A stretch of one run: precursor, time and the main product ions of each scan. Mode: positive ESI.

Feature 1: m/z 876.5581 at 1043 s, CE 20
mz = { 146.979,184.070,185.076,313.266,467.238,502.329,542.482,603.521,623.480,624.499,625.506,652.591,666.487,694.528,723.461,745.464,750.503,750.571,806.551,807.558,808.570,808.757,809.513,809.582,809.642,811.662,859.783,874.541 };
rel = { 99,26,28,24,24,24,38,38,37,44,96,39,24,36,25,32,25,46,100,25,65,26,26,35,33,25,57,49 };

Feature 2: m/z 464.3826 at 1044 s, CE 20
mz = { 43.054,65.906,82.118,166.023,189.102,263.931,284.249,303.211,315.769,380.221,383.298,387.077,393.863,447.393,449.361,458.099,464.383 };
rel = { 5,1,1,1,2,1,1,3,1,3,1,2,1,3,1,1,100 };

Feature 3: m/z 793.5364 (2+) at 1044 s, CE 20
mz = { 57.069,83.084,146.979,163.151,184.072,185.074,542.484,543.488,575.492,589.522,597.476,666.469,725.547,726.554,748.566,749.506,778.342,780.542,782.557,783.566,791.563,793.532,795.561,795.597,804.545,806.552,808.574,809.634 };
rel = { 17,14,100,14,74,14,36,16,16,25,15,20,58,25,14,15,14,25,76,15,38,25,16,21,24,15,29,26 };

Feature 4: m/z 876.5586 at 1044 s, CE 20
mz = { 146.979,184.071,222.226,303.230,309.273,585.441,601.671,602.508,605.529,623.492,624.569,625.506,626.507,626.583,627.590,687.130,749.499,750.519,780.527,793.526,806.552,807.601,808.572,809.572,809.654,823.651,874.546,876.562 };
rel = { 31,23,16,38,18,21,26,62,16,24,26,69,100,33,38,19,37,18,16,16,72,17,49,46,16,16,55,37 };

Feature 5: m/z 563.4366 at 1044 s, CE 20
mz = { 139.136,217.034,223.108,247.135,264.171,282.276,314.145,339.237,361.409,372.664,388.658,396.089,399.267,404.362,500.501,505.006,523.240,524.373,561.388,563.435 };
rel = { 4,4,13,4,4,20,16,4,4,4,4,22,13,4,4,10,16,4,15,100 };

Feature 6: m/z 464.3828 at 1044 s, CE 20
mz = { 56.049,62.981,135.009,142.057,145.140,155.065,155.941,163.012,167.102,215.084,232.259,359.672,377.187,386.746,387.073,405.089,459.876,464.382 };
rel = { 3,3,3,2,1,3,1,3,4,2,1,1,2,1,3,3,1,100 };

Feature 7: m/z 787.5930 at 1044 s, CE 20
mz = { 104.103,124.998,146.980,184.070,185.075,186.076,725.537,785.576,785.643,787.592 };
rel = { 1,4,3,100,5,1,1,5,3,11 };

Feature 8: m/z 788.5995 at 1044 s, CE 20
mz = { 57.070,60.080,124.997,146.978,184.071,185.074,186.073,187.079,607.503,731.483,782.557,786.588,786.645,788.599 };
rel = { 2,2,5,2,100,4,1,1,2,2,1,20,1,6 };

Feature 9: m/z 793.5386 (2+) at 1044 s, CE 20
mz = { 67.050,146.981,184.071,542.484,543.486,611.490,612.558,623.499,666.472,725.543,726.553,735.532,750.573,780.535,782.560,783.552,791.562,795.484,795.564,795.593,796.568,796.607,804.541,806.554,807.564,808.569,809.574,810.586 };
rel = { 11,61,100,20,21,16,11,11,8,24,19,8,12,11,40,20,23,8,11,11,15,13,15,12,11,27,24,8 };

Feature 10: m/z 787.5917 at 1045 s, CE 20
mz = { 86.095,124.997,146.977,166.059,184.071,185.073,207.997,542.481,785.575,785.639,787.593 };
rel = { 2,4,1,1,100,6,1,2,7,3,12 };

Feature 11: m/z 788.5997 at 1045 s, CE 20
mz = { 98.982,124.996,146.979,184.071,185.072,186.074,280.262,542.488,782.559,786.587,786.631,787.070,788.599 };
rel = { 1,4,2,100,5,1,1,1,1,28,3,2,8 };

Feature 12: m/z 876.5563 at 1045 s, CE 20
mz = { 134.103,146.978,184.070,305.976,465.234,481.263,570.516,603.530,605.528,623.491,624.498,624.559,625.508,626.518,653.593,666.488,725.540,749.498,750.569,757.511,806.542,808.569,809.566,809.623,853.118,874.551,874.821,876.559 };
rel = { 23,100,31,16,26,25,16,27,33,19,45,33,40,22,17,27,21,48,30,20,34,84,38,21,21,17,26,36 };

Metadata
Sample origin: Homo sapiens
Instrument: Bruker TIMS tof MS
Preparation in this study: Urine centrifuged, passed through 10 kDa FASP membrane (filtrate and residue collected) or left untreated, water-diluted; reversed-phase C18 LC, Bruker timsTOF/QTOF, positive mode, auto-MS/MS.
Sample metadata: material: urine; extract: FASP filtrate; chromatography: Reversed phase; Bruker Intensity Solo 1.8 C18-2 (2.1 × 100 mm 1.8 μm 90 Å); sample source: Urine
Title: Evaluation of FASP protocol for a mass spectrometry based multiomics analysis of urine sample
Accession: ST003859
